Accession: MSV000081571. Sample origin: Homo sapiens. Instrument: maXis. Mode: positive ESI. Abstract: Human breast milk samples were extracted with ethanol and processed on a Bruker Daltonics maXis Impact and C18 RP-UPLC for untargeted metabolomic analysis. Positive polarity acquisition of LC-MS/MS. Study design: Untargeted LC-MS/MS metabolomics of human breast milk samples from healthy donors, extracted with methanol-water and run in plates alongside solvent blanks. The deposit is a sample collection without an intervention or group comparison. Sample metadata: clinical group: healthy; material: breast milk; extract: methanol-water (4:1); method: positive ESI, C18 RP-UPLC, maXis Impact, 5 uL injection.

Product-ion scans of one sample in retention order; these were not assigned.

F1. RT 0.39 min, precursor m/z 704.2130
mass: 145.0495 | i: 4
mass: 163.0595 | i: 15
mass: 325.1140 | i: 5
mass: 353.0913 | i: 6
mass: 362.0966 | i: 35
mass: 365.1053 | i: 100
mass: 366.1093 | i: 7

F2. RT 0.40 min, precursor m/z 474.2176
mass: 86.0970 | i: 25
mass: 127.0388 | i: 8
mass: 132.0724 | i: 9
mass: 132.1016 | i: 100
mass: 133.1040 | i: 12
mass: 145.0508 | i: 11
mass: 146.0525 | i: 5
mass: 163.0586 | i: 6
mass: 279.0403 | i: 6

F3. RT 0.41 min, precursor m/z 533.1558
mass: 182.0342 | i: 26
mass: 191.0377 | i: 50
mass: 200.0433 | i: 39
mass: 242.0517 | i: 4
mass: 261.0309 | i: 11
mass: 263.0597 | i: 26
mass: 272.0651 | i: 50
mass: 279.0392 | i: 16
mass: 281.0700 | i: 28
mass: 321.0487 | i: 14
mass: 323.0800 | i: 4
mass: 332.0930 | i: 4
mass: 344.0862 | i: 18
mass: 353.0920 | i: 46
mass: 362.0961 | i: 100
mass: 363.0632 | i: 5
mass: 363.1017 | i: 8
mass: 381.0691 | i: 7

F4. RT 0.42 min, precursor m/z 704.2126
mass: 145.0496 | i: 5
mass: 163.0595 | i: 14
mass: 325.1125 | i: 6
mass: 353.0910 | i: 6
mass: 362.0971 | i: 38
mass: 365.1058 | i: 100
mass: 366.1098 | i: 7

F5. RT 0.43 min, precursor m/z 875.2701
mass: 353.0922 | i: 5
mass: 362.0966 | i: 100
mass: 363.0970 | i: 7
mass: 533.1539 | i: 11
mass: 533.6592 | i: 7

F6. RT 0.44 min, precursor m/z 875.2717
mass: 353.0919 | i: 4
mass: 362.0968 | i: 100
mass: 363.0983 | i: 8
mass: 533.1537 | i: 11
mass: 533.6553 | i: 7

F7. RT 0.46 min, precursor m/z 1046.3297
mass: 163.0591 | i: 5
mass: 325.1118 | i: 5
mass: 343.1308 | i: 5
mass: 362.0968 | i: 100
mass: 363.0993 | i: 10
mass: 365.1062 | i: 15
mass: 533.1531 | i: 43
mass: 533.6571 | i: 24
mass: 534.1531 | i: 4

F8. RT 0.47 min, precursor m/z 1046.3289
mass: 163.0594 | i: 4
mass: 325.1136 | i: 5
mass: 362.0965 | i: 100
mass: 363.0991 | i: 7
mass: 365.1037 | i: 18
mass: 533.1531 | i: 43
mass: 533.6566 | i: 17
mass: 534.1583 | i: 8

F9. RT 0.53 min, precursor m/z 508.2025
mass: 103.0543 | i: 5
mass: 120.0798 | i: 100
mass: 121.0836 | i: 11
mass: 127.0323 | i: 5
mass: 128.0438 | i: 5
mass: 145.0493 | i: 13
mass: 149.0604 | i: 7
mass: 166.0877 | i: 79
mass: 167.0865 | i: 13
mass: 173.0303 | i: 5
mass: 182.0332 | i: 6
mass: 264.0847 | i: 5
mass: 279.0464 | i: 7
mass: 285.0187 | i: 5
mass: 347.0927 | i: 7
mass: 365.1036 | i: 41
mass: 366.1090 | i: 8
mass: 386.0415 | i: 8

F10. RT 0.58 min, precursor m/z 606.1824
mass: 182.0313 | i: 10
mass: 191.0441 | i: 8
mass: 200.0432 | i: 17
mass: 220.1188 | i: 9
mass: 263.0613 | i: 19
mass: 264.0674 | i: 12
mass: 272.0649 | i: 36
mass: 281.0685 | i: 28
mass: 293.0725 | i: 11
mass: 321.0445 | i: 9
mass: 332.0876 | i: 9
mass: 344.0863 | i: 16
mass: 353.0943 | i: 26
mass: 362.0973 | i: 100
mass: 363.1008 | i: 22
mass: 365.1140 | i: 12
mass: 426.1165 | i: 18
mass: 435.1259 | i: 31

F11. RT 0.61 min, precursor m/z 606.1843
mass: 182.0336 | i: 15
mass: 191.0367 | i: 24
mass: 261.0367 | i: 12
mass: 263.0589 | i: 29
mass: 264.0728 | i: 27
mass: 265.0677 | i: 8
mass: 272.0667 | i: 20
mass: 281.0671 | i: 26
mass: 321.0593 | i: 19
mass: 333.1049 | i: 8
mass: 353.0934 | i: 38
mass: 362.0988 | i: 100
mass: 363.0997 | i: 8
mass: 364.1005 | i: 10
mass: 365.1195 | i: 7
mass: 435.1241 | i: 61
mass: 436.1198 | i: 8
mass: 483.1250 | i: 7

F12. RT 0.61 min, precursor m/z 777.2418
mass: 295.0116 | i: 6
mass: 337.0230 | i: 4
mass: 344.0865 | i: 6
mass: 345.0848 | i: 5
mass: 353.0929 | i: 17
mass: 362.0963 | i: 64
mass: 363.0977 | i: 5
mass: 397.0433 | i: 5
mass: 433.0194 | i: 14
mass: 435.1256 | i: 100
mass: 436.1191 | i: 14

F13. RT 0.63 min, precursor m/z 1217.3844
mass: 325.1186 | i: 7
mass: 343.1277 | i: 7
mass: 360.1537 | i: 8
mass: 362.0970 | i: 100
mass: 363.0976 | i: 11
mass: 364.0940 | i: 4
mass: 365.1014 | i: 14
mass: 533.1544 | i: 70
mass: 533.6567 | i: 28
mass: 534.1556 | i: 9
mass: 535.1592 | i: 5
mass: 704.2150 | i: 9
mass: 876.2974 | i: 9

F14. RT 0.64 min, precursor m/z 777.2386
mass: 227.0522 | i: 5
mass: 263.0577 | i: 5
mass: 264.0668 | i: 5
mass: 272.0640 | i: 5
mass: 277.0042 | i: 9
mass: 337.0279 | i: 5
mass: 349.0294 | i: 7
mass: 353.0962 | i: 14
mass: 362.0988 | i: 71
mass: 397.0419 | i: 16
mass: 426.1168 | i: 10
mass: 433.0182 | i: 16
mass: 434.0237 | i: 6
mass: 435.0166 | i: 15
mass: 435.1293 | i: 100
mass: 436.1271 | i: 9

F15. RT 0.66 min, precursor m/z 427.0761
mass: 143.0022 | i: 8
mass: 153.0113 | i: 7
mass: 170.0409 | i: 10
mass: 170.9937 | i: 6
mass: 177.0062 | i: 12
mass: 179.0213 | i: 8
mass: 189.0092 | i: 16
mass: 194.9993 | i: 7
mass: 198.0342 | i: 6
mass: 201.0059 | i: 15
mass: 203.0182 | i: 8
mass: 207.0179 | i: 10
mass: 219.0152 | i: 20
mass: 237.0311 | i: 23
mass: 261.0268 | i: 63
mass: 262.0297 | i: 9
mass: 279.0394 | i: 100
mass: 321.0459 | i: 15

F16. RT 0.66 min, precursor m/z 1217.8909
mass: 163.0587 | i: 8
mass: 325.1138 | i: 4
mass: 343.1255 | i: 5
mass: 362.0970 | i: 100
mass: 364.0903 | i: 4
mass: 365.1083 | i: 17
mass: 533.1516 | i: 73
mass: 533.6594 | i: 26
mass: 534.1544 | i: 15
mass: 704.2134 | i: 8
mass: 704.7200 | i: 7
mass: 876.2958 | i: 6

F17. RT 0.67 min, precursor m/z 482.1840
mass: 140.0679 | i: 100
mass: 141.0691 | i: 13
mass: 189.0159 | i: 8
mass: 199.0258 | i: 9
mass: 261.0273 | i: 16
mass: 321.0018 | i: 4
mass: 331.0576 | i: 4
mass: 366.1032 | i: 6

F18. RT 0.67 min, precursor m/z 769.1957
mass: 261.0289 | i: 12
mass: 279.0370 | i: 49
mass: 297.0519 | i: 8
mass: 307.0297 | i: 8
mass: 321.0477 | i: 48
mass: 362.0882 | i: 14
mass: 365.1051 | i: 23
mass: 393.0722 | i: 22
mass: 427.0772 | i: 81
mass: 428.0734 | i: 10
mass: 483.1008 | i: 100
mass: 484.0982 | i: 30
mass: 485.1153 | i: 12
mass: 544.1337 | i: 9
mass: 547.1326 | i: 8
mass: 603.1434 | i: 43
mass: 604.1511 | i: 12
mass: 622.0410 | i: 18

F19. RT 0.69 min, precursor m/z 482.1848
mass: 140.0677 | i: 100
mass: 141.0694 | i: 16
mass: 150.9644 | i: 5
mass: 191.0137 | i: 4
mass: 205.9871 | i: 5
mass: 208.0250 | i: 5
mass: 216.9850 | i: 5
mass: 220.1321 | i: 4
mass: 225.0326 | i: 14
mass: 226.0340 | i: 5
mass: 272.0707 | i: 4
mass: 294.0605 | i: 6
mass: 307.0695 | i: 4
mass: 374.1145 | i: 5
mass: 381.0894 | i: 6
mass: 396.9405 | i: 4

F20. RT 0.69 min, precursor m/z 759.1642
mass: 261.0278 | i: 48
mass: 279.0365 | i: 35
mass: 280.0603 | i: 7
mass: 297.0435 | i: 7
mass: 321.0492 | i: 61
mass: 323.0442 | i: 11
mass: 340.0532 | i: 7
mass: 353.0876 | i: 7
mass: 365.1115 | i: 15
mass: 366.1047 | i: 11
mass: 393.0719 | i: 15
mass: 417.0447 | i: 31
mass: 419.0504 | i: 11
mass: 435.0624 | i: 37
mass: 483.1013 | i: 100
mass: 484.1107 | i: 28
mass: 603.1435 | i: 67
mass: 604.1505 | i: 18

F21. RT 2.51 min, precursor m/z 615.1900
mass: 98.9872 | i: 8
mass: 200.0435 | i: 5
mass: 252.9942 | i: 5
mass: 279.0548 | i: 6
mass: 301.0724 | i: 15
mass: 302.0811 | i: 5
mass: 314.3754 | i: 7
mass: 319.0738 | i: 5
mass: 321.0672 | i: 5
mass: 337.1054 | i: 100
mass: 338.1062 | i: 22
mass: 345.0609 | i: 6
mass: 361.4343 | i: 5
mass: 381.9338 | i: 5
mass: 437.8919 | i: 5
mass: 451.0483 | i: 4
mass: 471.9836 | i: 5
mass: 507.3847 | i: 5

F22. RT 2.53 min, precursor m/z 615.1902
mass: 301.0748 | i: 24
mass: 337.1041 | i: 100
mass: 338.1128 | i: 23
mass: 410.0528 | i: 4
mass: 437.0938 | i: 4
mass: 463.0898 | i: 4

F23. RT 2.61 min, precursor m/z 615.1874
mass: 301.0731 | i: 18
mass: 337.1057 | i: 100
mass: 338.1086 | i: 16

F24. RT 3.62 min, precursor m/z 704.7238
mass: 110.0714 | i: 32
mass: 155.0923 | i: 20
mass: 183.1479 | i: 26
mass: 205.1177 | i: 27
mass: 211.1437 | i: 17
mass: 230.1122 | i: 20
mass: 252.1096 | i: 24
mass: 266.1249 | i: 59
mass: 280.1632 | i: 22
mass: 282.1808 | i: 18
mass: 320.1635 | i: 23
mass: 361.1971 | i: 21
mass: 379.2120 | i: 35
mass: 411.2173 | i: 19
mass: 420.2308 | i: 18
mass: 448.2301 | i: 24
mass: 542.2720 | i: 100
mass: 543.2731 | i: 29

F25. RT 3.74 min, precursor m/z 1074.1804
mass: 163.0064 | i: 8
mass: 183.1482 | i: 10
mass: 189.1230 | i: 8
mass: 211.1451 | i: 10
mass: 258.1170 | i: 6
mass: 286.1748 | i: 100
mass: 287.1793 | i: 14
mass: 315.1291 | i: 6
mass: 505.2797 | i: 6
mass: 700.6896 | i: 6
mass: 767.8459 | i: 6
mass: 849.4512 | i: 6
mass: 913.8528 | i: 6
mass: 924.4247 | i: 6
mass: 939.7291 | i: 6
mass: 946.1147 | i: 7
mass: 979.1340 | i: 9
mass: 979.4470 | i: 9

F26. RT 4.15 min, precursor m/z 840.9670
mass: 136.0753 | i: 48
mass: 169.1328 | i: 53
mass: 183.1504 | i: 40
mass: 197.1273 | i: 37
mass: 199.1791 | i: 74
mass: 205.1197 | i: 65
mass: 227.1739 | i: 53
mass: 243.1077 | i: 40
mass: 280.1657 | i: 100
mass: 282.1789 | i: 46
mass: 372.1486 | i: 41
mass: 448.2260 | i: 47
mass: 464.2238 | i: 39
mass: 572.3383 | i: 52
mass: 598.3168 | i: 49
mass: 729.4038 | i: 65
mass: 730.4103 | i: 43
mass: 804.4334 | i: 39

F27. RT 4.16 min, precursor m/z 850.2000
mass: 86.0946 | i: 15
mass: 110.0693 | i: 25
mass: 169.1314 | i: 16
mass: 183.1491 | i: 20
mass: 199.1793 | i: 100
mass: 205.1204 | i: 16
mass: 227.1752 | i: 51
mass: 243.1093 | i: 25
mass: 280.1628 | i: 17
mass: 325.1819 | i: 20
mass: 341.2133 | i: 22
mass: 355.1254 | i: 16
mass: 372.1525 | i: 19
mass: 415.2498 | i: 20
mass: 468.1965 | i: 19
mass: 485.2310 | i: 22
mass: 598.3162 | i: 33
mass: 717.3724 | i: 22

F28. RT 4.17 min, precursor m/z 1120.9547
mass: 169.1332 | i: 67
mass: 197.1278 | i: 62
mass: 199.1783 | i: 70
mass: 252.1079 | i: 50
mass: 415.2547 | i: 54
mass: 426.2372 | i: 73
mass: 448.2277 | i: 55
mass: 469.2742 | i: 51
mass: 485.2368 | i: 55
mass: 572.3239 | i: 57
mass: 598.3194 | i: 100
mass: 711.3997 | i: 81
mass: 729.4045 | i: 70
mass: 757.9226 | i: 50
mass: 784.9396 | i: 90
mass: 785.4398 | i: 74
mass: 862.4762 | i: 97
mass: 1120.9580 | i: 78

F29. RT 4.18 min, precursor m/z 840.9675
mass: 136.0755 | i: 38
mass: 183.1502 | i: 44
mass: 197.1299 | i: 42
mass: 199.1821 | i: 100
mass: 205.1177 | i: 61
mass: 211.1449 | i: 68
mass: 243.1079 | i: 54
mass: 280.1659 | i: 81
mass: 298.1737 | i: 40
mass: 365.2053 | i: 47
mass: 426.2346 | i: 39
mass: 448.2289 | i: 67
mass: 485.2323 | i: 40
mass: 581.2914 | i: 39
mass: 598.3257 | i: 75
mass: 691.3500 | i: 44
mass: 711.4005 | i: 44
mass: 729.4047 | i: 60

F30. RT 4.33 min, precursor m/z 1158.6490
mass: 199.1802 | i: 61
mass: 227.1730 | i: 100
mass: 408.2288 | i: 33
mass: 415.2532 | i: 28
mass: 426.2405 | i: 33
mass: 572.3265 | i: 28
mass: 711.3979 | i: 38
mass: 712.4105 | i: 26
mass: 784.9359 | i: 32
mass: 785.4431 | i: 35
mass: 862.4901 | i: 44
mass: 863.4865 | i: 26
mass: 872.0037 | i: 26
mass: 952.5468 | i: 26
mass: 953.0305 | i: 43
mass: 1143.6528 | i: 70
mass: 1144.6495 | i: 33
mass: 1158.6509 | i: 60
